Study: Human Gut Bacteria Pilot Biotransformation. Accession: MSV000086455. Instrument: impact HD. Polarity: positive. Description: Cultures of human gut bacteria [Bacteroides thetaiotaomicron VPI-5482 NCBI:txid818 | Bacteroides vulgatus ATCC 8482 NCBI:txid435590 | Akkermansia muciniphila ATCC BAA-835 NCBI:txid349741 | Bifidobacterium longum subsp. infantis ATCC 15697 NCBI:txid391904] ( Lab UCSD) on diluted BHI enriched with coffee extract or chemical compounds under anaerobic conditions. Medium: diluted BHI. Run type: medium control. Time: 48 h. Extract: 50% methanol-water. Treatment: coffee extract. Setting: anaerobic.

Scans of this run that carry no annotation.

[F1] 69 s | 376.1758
-----
70.011 41
83.995 11
84.031 12
86.010 9
86.047 22
91.006 6
102.009 13
110.028 13
116.028 30
120.039 27
125.030 7
127.045 8
129.063 17
130.010 9
136.038 100
143.046 10
143.081 8
153.066 8
157.063 8
171.045 11
181.067 13
229.132 13
233.105 60
234.105 6
239.116 11
261.102 7
279.115 15
312.176 18
-----

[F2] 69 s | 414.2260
-----
70.011 16
86.047 9
130.010 19
143.081 21
147.040 61
227.079 11
244.107 100
245.110 12
-----

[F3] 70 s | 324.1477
-----
70.011 11
86.046 5
110.027 5
112.043 7
120.040 6
129.063 5
155.053 4
164.060 4
166.054 5
178.059 7
183.094 4
183.119 6
200.122 12
210.062 7
213.061 10
227.089 5
229.130 7
255.089 5
269.141 7
271.132 5
272.116 100
273.118 13
292.146 6
-----

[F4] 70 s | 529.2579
-----
70.011 15
86.046 6
102.009 6
110.028 6
127.046 14
129.062 18
130.011 5
147.040 9
155.047 63
159.042 11
163.005 7
171.044 6
187.041 19
187.077 27
201.059 19
219.073 8
226.094 9
230.127 5
244.107 25
256.108 11
272.141 6
276.099 12
284.107 48
285.111 7
302.119 8
373.161 100
374.164 21
527.284 15
-----

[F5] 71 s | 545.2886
-----
70.011 9
86.011 5
119.040 21
129.026 5
129.063 6
143.043 9
155.047 8
171.044 22
171.081 7
195.049 11
199.080 7
202.091 10
212.078 6
213.062 9
215.113 100
216.117 11
230.090 76
231.093 12
242.092 9
244.108 10
298.159 6
316.171 18
331.147 22
332.144 6
375.141 29
376.143 5
377.156 4
527.279 4
-----

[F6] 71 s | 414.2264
-----
70.011 16
86.047 9
130.010 20
143.081 21
147.040 64
148.043 4
227.078 12
244.107 100
245.110 12
-----

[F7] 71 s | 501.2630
-----
70.011 6
86.011 8
86.047 20
129.063 16
133.021 5
143.045 25
143.080 19
155.046 8
171.044 100
171.081 12
172.048 9
187.078 9
188.074 7
197.101 8
203.111 14
240.112 7
242.091 6
244.107 8
256.144 26
257.148 6
260.141 5
284.142 33
285.144 6
299.118 11
373.197 46
374.201 10
384.213 6
412.211 5
-----

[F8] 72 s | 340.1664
-----
70.011 33
86.047 24
110.028 100
115.044 10
120.039 50
127.046 17
129.062 18
130.011 20
136.037 9
147.041 35
155.054 54
166.054 11
175.088 18
177.070 16
186.058 13
188.042 12
227.078 22
244.107 30
248.094 12
249.077 25
266.104 65
267.108 9
284.119 20
288.092 26
305.119 38
306.113 12
323.131 71
324.134 9
-----

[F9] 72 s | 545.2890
-----
70.011 10
86.011 7
86.046 7
119.039 28
127.047 7
129.063 9
143.044 19
143.080 10
147.040 8
155.046 10
171.045 46
195.047 15
199.081 12
202.091 9
212.075 8
213.062 10
215.113 100
216.115 12
230.089 89
231.092 10
242.091 26
244.108 8
262.083 7
298.158 9
316.171 26
331.147 26
375.139 64
376.145 12
-----

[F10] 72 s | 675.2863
-----
70.011 4
157.062 9
185.063 17
217.057 7
227.042 5
235.069 18
244.107 9
245.055 23
314.119 5
332.132 100
333.134 15
344.131 5
436.223 5
-----

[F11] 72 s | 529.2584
-----
70.011 19
86.048 10
110.027 10
127.047 23
129.063 23
147.040 11
155.046 73
156.049 6
159.041 10
163.005 9
171.043 9
187.041 28
187.078 24
188.044 6
197.099 6
201.059 16
219.072 7
226.093 6
244.106 25
256.109 10
272.140 9
276.100 19
284.105 50
355.149 8
361.164 6
373.161 100
374.163 22
527.288 22
-----

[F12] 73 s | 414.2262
-----
70.011 18
86.047 10
130.010 22
143.081 23
147.040 64
148.043 4
227.078 13
244.107 100
245.110 11
-----

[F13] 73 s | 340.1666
-----
70.011 33
83.994 10
86.047 20
110.027 100
120.039 39
127.047 13
129.062 23
130.011 27
147.040 35
155.056 58
158.059 10
175.087 10
177.070 14
186.056 14
188.040 14
227.079 26
244.106 37
248.093 15
249.077 36
262.099 10
266.105 92
267.107 10
271.158 9
284.122 9
288.091 24
305.119 47
323.132 72
324.134 15
-----

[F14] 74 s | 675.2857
-----
70.011 4
155.055 4
157.063 8
185.062 18
217.056 7
227.042 6
235.069 19
244.106 11
245.054 21
266.106 6
314.119 6
332.131 100
333.135 14
344.132 5
408.228 5
431.211 4
436.223 10
-----

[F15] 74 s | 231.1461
-----
70.012 21
72.027 100
73.030 6
83.995 7
84.030 11
84.990 25
86.047 61
96.033 9
107.028 7
112.993 16
113.064 36
116.029 40
121.043 7
129.062 6
132.919 11
134.022 8
141.065 58
142.067 7
148.936 18
150.932 11
166.950 13
169.065 8
200.042 25
210.947 5
211.082 7
214.058 6
215.067 37
216.071 9
-----

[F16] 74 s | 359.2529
-----
70.011 12
72.026 5
83.994 6
84.031 39
85.035 4
86.012 4
86.047 14
102.010 5
110.027 11
116.027 5
120.040 6
127.047 12
129.063 100
130.048 4
130.065 5
143.044 5
143.082 6
147.077 13
155.047 17
163.006 7
175.087 6
183.120 5
187.080 8
197.100 4
228.147 4
243.148 8
246.157 4
260.177 21
-----

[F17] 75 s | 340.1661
-----
70.011 34
83.995 15
86.046 18
110.027 100
111.030 8
120.039 39
127.047 12
129.062 12
130.011 24
147.040 31
155.057 48
158.059 8
175.087 10
177.070 10
186.057 12
188.040 12
227.077 20
244.106 31
248.092 10
249.076 28
266.105 65
267.108 12
287.108 10
288.090 29
305.120 37
306.109 9
323.131 76
324.131 11
-----

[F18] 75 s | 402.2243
-----
70.012 13
72.027 18
84.031 7
86.047 47
87.007 7
110.028 18
127.045 11
129.063 49
133.022 100
134.025 5
136.038 5
143.080 23
155.048 19
157.062 23
159.041 5
171.044 5
171.081 53
172.082 5
173.061 6
183.120 5
212.075 8
215.075 9
231.099 5
232.105 16
244.106 9
270.161 5
272.107 5
289.133 8
-----

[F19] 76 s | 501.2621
-----
70.011 6
86.011 13
86.047 24
110.027 7
129.025 7
129.063 15
133.021 9
143.044 23
143.081 16
147.041 11
155.047 8
163.005 8
171.044 100
171.080 9
172.047 10
187.078 6
197.101 11
203.110 12
240.110 7
242.091 7
243.107 7
244.108 11
256.145 28
260.139 6
284.142 28
299.120 11
373.197 41
374.203 7
-----

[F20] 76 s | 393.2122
-----
70.011 10
84.031 8
110.027 12
120.039 14
129.062 10
136.038 8
150.055 63
154.052 7
164.073 13
180.071 13
182.087 17
189.058 11
198.085 34
210.086 14
212.101 14
216.097 100
217.101 13
230.114 38
231.146 9
258.114 8
263.156 7
307.149 10
309.165 82
310.169 11
339.176 22
357.189 29
358.192 7
375.201 10
-----

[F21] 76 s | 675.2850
-----
70.011 5
110.026 4
155.056 5
157.062 4
185.062 19
217.055 6
227.042 6
235.069 17
244.106 21
245.055 20
266.105 9
314.119 6
323.132 5
332.131 100
333.133 11
408.225 5
436.221 12
-----

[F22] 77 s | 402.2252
-----
70.011 11
72.028 26
84.031 5
86.010 4
86.047 46
87.006 6
110.028 10
127.048 8
129.063 59
130.065 5
133.022 100
134.023 7
143.081 19
155.047 6
157.062 21
163.006 4
171.080 45
172.084 6
173.061 6
215.077 10
232.106 17
244.107 4
270.160 5
289.135 5
303.067 5
-----

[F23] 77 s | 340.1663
-----
70.011 36
83.994 13
84.031 11
86.010 12
86.047 18
110.027 100
120.039 76
129.063 17
130.010 28
143.044 12
147.008 22
147.040 34
155.057 63
158.059 13
159.042 11
171.043 13
175.087 22
177.070 23
186.058 14
227.078 25
244.107 36
249.078 24
266.105 79
267.108 13
288.092 34
305.119 50
323.130 74
324.135 13
-----

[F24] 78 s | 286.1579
-----
70.011 100
72.027 9
83.993 8
84.031 22
86.047 21
92.997 6
95.013 6
98.013 5
102.008 5
110.027 51
112.042 11
115.042 5
120.038 16
121.044 5
127.046 61
128.048 10
129.062 19
132.063 6
143.080 15
150.914 5
155.046 23
158.057 6
212.092 5
213.064 5
224.083 5
225.070 5
229.130 37
230.135 7
-----

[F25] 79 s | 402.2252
-----
70.011 10
72.027 28
86.047 42
87.006 7
110.028 8
115.992 4
127.047 4
129.063 56
133.022 100
134.026 7
143.080 23
155.048 7
157.063 21
171.043 5
171.080 49
172.083 5
215.076 9
232.105 18
244.106 5
270.163 5
289.133 4
-----

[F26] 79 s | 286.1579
-----
70.011 100
72.027 9
83.994 9
84.031 26
86.047 24
110.027 40
111.028 6
111.053 5
115.044 6
116.027 6
120.040 19
121.044 5
127.046 58
128.025 5
128.050 6
129.063 19
132.064 8
141.065 6
143.083 8
151.047 5
155.047 20
169.100 5
173.061 9
175.089 9
212.092 7
221.075 6
229.132 27
231.095 5
-----

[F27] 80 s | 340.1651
-----
70.011 30
84.031 11
86.010 27
86.047 20
110.027 69
120.039 100
121.043 17
127.046 12
129.062 14
130.011 17
143.044 17
147.007 49
147.040 16
148.013 11
155.056 33
158.057 16
159.042 11
171.044 16
173.059 11
175.088 23
177.071 40
227.078 16
244.107 20
249.076 16
266.106 51
288.094 16
305.121 20
323.133 37
-----

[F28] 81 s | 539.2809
-----
70.011 16
110.026 4
127.046 100
128.049 7
129.062 5
155.046 89
156.049 8
167.049 4
171.045 8
215.113 55
216.114 7
228.074 6
250.097 10
255.124 11
268.109 21
272.141 12
286.120 4
312.151 12
325.136 15
326.137 4
385.198 40
386.203 9
421.213 12
422.197 5
482.255 28
483.258 10
521.270 6
539.286 90
-----

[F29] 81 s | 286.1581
-----
70.011 100
71.013 12
72.030 13
83.993 8
84.031 38
84.990 7
86.048 16
98.928 8
102.005 7
110.027 66
112.044 14
116.028 13
120.041 24
127.047 89
128.034 10
129.062 30
130.047 8
138.028 6
155.007 7
155.047 26
156.043 9
169.100 8
170.027 7
175.088 12
223.125 7
229.131 67
230.134 10
269.133 8
-----

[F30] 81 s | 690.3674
-----
84.031 16
129.062 31
173.097 28
174.098 6
183.118 5
185.099 7
187.079 8
197.099 5
197.136 8
201.096 23
214.166 6
215.112 7
242.163 7
244.109 4
249.050 19
312.142 7
316.135 6
330.151 9
343.220 16
348.128 5
373.160 7
414.299 10
429.223 4
442.297 13
449.183 7
557.326 9
672.362 5
690.370 100
-----

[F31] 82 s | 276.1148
-----
83.994 7
84.030 8
98.929 23
110.027 6
116.943 13
118.024 15
120.039 61
129.061 9
130.027 9
132.042 9
132.920 6
134.959 8
136.037 11
143.037 6
144.044 15
146.024 66
147.025 8
150.932 7
159.057 12
163.007 5
170.028 8
176.958 5
186.063 5
188.042 100
189.044 11
194.971 6
205.070 7
231.089 11
-----

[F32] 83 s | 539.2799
-----
70.012 14
86.011 5
127.046 100
128.050 6
155.047 79
156.049 7
163.005 4
171.044 13
215.113 53
216.115 6
228.073 5
250.097 9
255.121 6
268.110 17
272.142 9
297.136 4
312.151 7
325.137 16
385.198 31
386.198 6
421.211 7
482.257 25
483.259 6
521.266 6
539.285 56
-----

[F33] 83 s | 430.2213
-----
70.011 9
83.995 4
86.011 42
86.046 14
110.026 8
120.039 4
127.046 5
129.063 11
130.010 8
143.044 45
143.081 26
144.048 6
147.040 23
155.048 4
163.007 4
169.102 4
171.044 57
172.047 7
189.059 7
189.094 9
201.096 4
203.073 4
244.107 20
245.105 5
260.103 100
261.106 12
302.154 35
303.158 6
-----

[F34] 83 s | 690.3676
-----
84.031 14
129.063 25
130.066 4
173.096 21
185.098 6
187.078 7
197.099 5
197.136 9
201.096 23
202.100 4
214.166 7
215.113 5
224.151 5
242.167 6
249.049 17
312.138 4
316.135 7
330.153 6
343.220 10
373.162 5
414.298 10
424.282 4
429.225 5
442.296 11
449.181 7
557.328 10
672.356 5
690.370 100
-----

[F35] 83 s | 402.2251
-----
70.012 32
72.026 16
84.031 32
86.010 16
86.047 68
87.006 12
102.009 13
110.027 30
120.038 16
127.046 38
129.062 87
130.012 10
130.064 12
133.022 100
136.040 10
143.044 11
143.080 12
155.048 23
157.064 12
159.042 9
166.027 11
171.044 15
171.081 71
173.061 30
198.050 11
215.075 10
232.102 11
244.106 11
-----

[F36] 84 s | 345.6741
-----
70.011 33
72.027 16
84.031 67
86.047 58
87.990 31
102.010 14
110.027 23
115.992 21
120.038 36
127.046 26
129.062 100
134.006 46
143.080 23
147.077 14
155.047 29
173.060 52
173.096 37
183.083 23
185.099 15
187.079 18
197.137 38
199.153 22
201.095 24
210.946 18
214.166 30
229.094 22
249.049 14
343.220 27
-----

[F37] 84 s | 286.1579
-----
70.011 100
71.014 6
72.027 8
83.994 9
84.030 15
86.047 22
95.014 6
97.030 6
110.028 55
112.046 8
115.043 10
116.028 6
120.040 21
127.046 83
128.035 6
129.062 18
136.038 7
143.080 7
155.012 7
155.048 29
156.044 10
158.059 7
175.088 7
183.119 7
209.102 5
212.097 6
227.085 5
229.131 42
-----

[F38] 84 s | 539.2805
-----
70.011 16
127.046 100
128.049 9
143.044 4
155.047 81
156.048 6
171.043 9
215.113 50
216.116 8
228.075 5
250.097 8
268.110 17
272.142 12
325.135 19
385.198 32
386.201 7
482.257 28
483.259 9
521.268 6
539.282 54
-----

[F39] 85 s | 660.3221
-----
86.047 5
143.045 6
143.081 8
159.042 13
171.044 43
171.080 5
188.074 5
203.112 11
225.062 5
256.145 17
260.138 5
284.142 31
285.145 6
288.101 10
300.104 4
367.185 8
373.197 100
374.200 15
458.181 9
543.275 7
571.272 21
572.273 6
642.319 4
660.323 13
-----

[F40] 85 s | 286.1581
-----
70.011 100
83.994 12
84.031 38
86.047 17
110.027 67
111.030 6
112.041 11
112.991 7
116.029 12
120.039 15
127.046 93
128.030 7
129.062 31
130.055 8
139.047 7
143.077 9
153.027 7
155.047 25
156.043 13
157.075 8
158.060 11
167.060 7
169.104 10
171.081 6
173.063 6
175.088 24
225.079 7
229.132 50
-----

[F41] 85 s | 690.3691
-----
84.031 12
86.047 6
129.064 31
173.098 25
183.120 6
187.078 13
197.099 6
197.137 8
201.096 20
215.112 7
242.165 9
244.107 11
249.049 18
260.106 6
302.156 9
312.138 8
316.135 13
330.153 11
343.218 11
357.169 6
373.160 13
414.298 13
424.280 6
429.225 8
442.294 10
449.182 8
557.323 9
690.371 100
-----

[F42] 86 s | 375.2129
-----
70.011 47
72.027 24
83.994 24
84.031 29
86.010 22
86.047 74
110.027 18
116.029 27
120.039 80
127.046 14
129.062 100
130.012 13
136.037 83
143.044 13
143.080 31
153.066 14
157.063 37
158.060 14
171.044 23
171.080 34
175.086 20
177.072 23
197.098 15
229.132 15
233.106 17
244.108 13
312.175 21
361.171 18
-----

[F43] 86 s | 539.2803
-----
70.011 17
127.047 100
128.049 6
143.044 4
155.047 88
156.050 8
171.044 12
215.113 55
216.117 7
228.074 6
250.096 8
268.109 18
272.141 13
325.137 16
385.198 37
386.202 6
422.197 4
482.257 26
483.257 8
521.269 7
539.281 43
-----

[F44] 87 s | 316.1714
-----
70.010 25
84.031 18
86.047 40
98.929 40
104.988 16
110.027 39
116.028 11
116.944 12
120.039 36
129.062 29
132.063 17
134.957 13
143.045 9
149.024 42
156.042 23
157.063 46
167.050 9
171.045 9
173.098 22
176.958 71
177.071 16
185.063 30
188.041 10
194.971 100
201.096 11
212.984 39
219.107 29
316.170 11
-----

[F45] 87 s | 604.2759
-----
129.062 12
143.044 13
150.023 11
157.062 6
169.028 10
171.044 83
172.046 8
186.058 24
203.076 6
217.056 8
230.089 26
240.115 6
242.128 35
243.128 6
244.108 10
244.141 11
245.055 9
248.128 7
249.105 14
270.125 69
271.128 11
311.181 6
369.167 7
417.173 6
419.188 100
420.190 23
421.187 8
455.218 11
-----

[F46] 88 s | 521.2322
-----
70.011 7
86.010 24
86.046 6
110.029 6
120.039 24
129.064 14
130.011 16
143.044 29
147.041 51
155.048 6
163.006 8
167.049 8
170.012 8
171.044 42
177.071 22
187.041 20
187.078 6
189.057 9
197.099 7
204.071 61
205.072 10
215.114 12
244.108 12
259.072 7
299.117 6
300.103 11
317.130 100
318.133 19
-----

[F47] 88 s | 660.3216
-----
86.047 7
143.045 5
143.081 8
159.043 13
171.044 44
171.081 7
188.074 5
203.111 10
243.076 4
256.145 18
284.142 39
285.145 6
288.101 12
367.188 6
373.197 100
374.201 20
458.183 11
543.276 8
571.270 21
572.272 6
660.321 14
-----

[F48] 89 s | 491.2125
-----
70.011 14
86.047 4
100.978 5
129.062 6
136.001 5
154.014 8
164.001 5
171.044 22
181.029 7
182.015 84
183.018 10
183.119 9
199.044 6
229.131 100
230.134 17
246.022 12
263.049 11
427.211 6
-----

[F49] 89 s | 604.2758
-----
129.063 8
141.029 5
143.043 12
150.023 12
157.063 6
158.059 5
163.006 7
169.028 9
171.044 74
186.057 19
188.072 5
203.074 6
230.089 19
240.111 5
242.127 24
244.108 9
244.143 10
245.054 5
249.105 16
270.125 75
271.128 11
288.136 5
353.170 4
356.145 6
419.187 100
420.191 21
421.189 5
455.219 8
-----

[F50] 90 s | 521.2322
-----
86.010 16
102.009 8
120.039 21
127.047 7
129.063 13
130.010 16
143.044 19
147.041 40
155.049 5
163.007 6
167.048 7
170.015 5
171.044 39
177.071 22
187.041 22
188.073 6
189.057 5
197.101 5
204.070 48
205.071 8
215.112 9
241.059 5
243.112 5
244.107 12
259.074 5
300.101 7
317.129 100
318.131 14
-----

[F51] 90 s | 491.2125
-----
70.011 8
100.977 5
129.062 5
136.002 4
154.015 7
164.001 5
171.044 21
182.014 70
183.017 7
183.118 7
199.044 5
229.131 100
230.133 14
246.020 9
263.050 12
427.210 5
-----
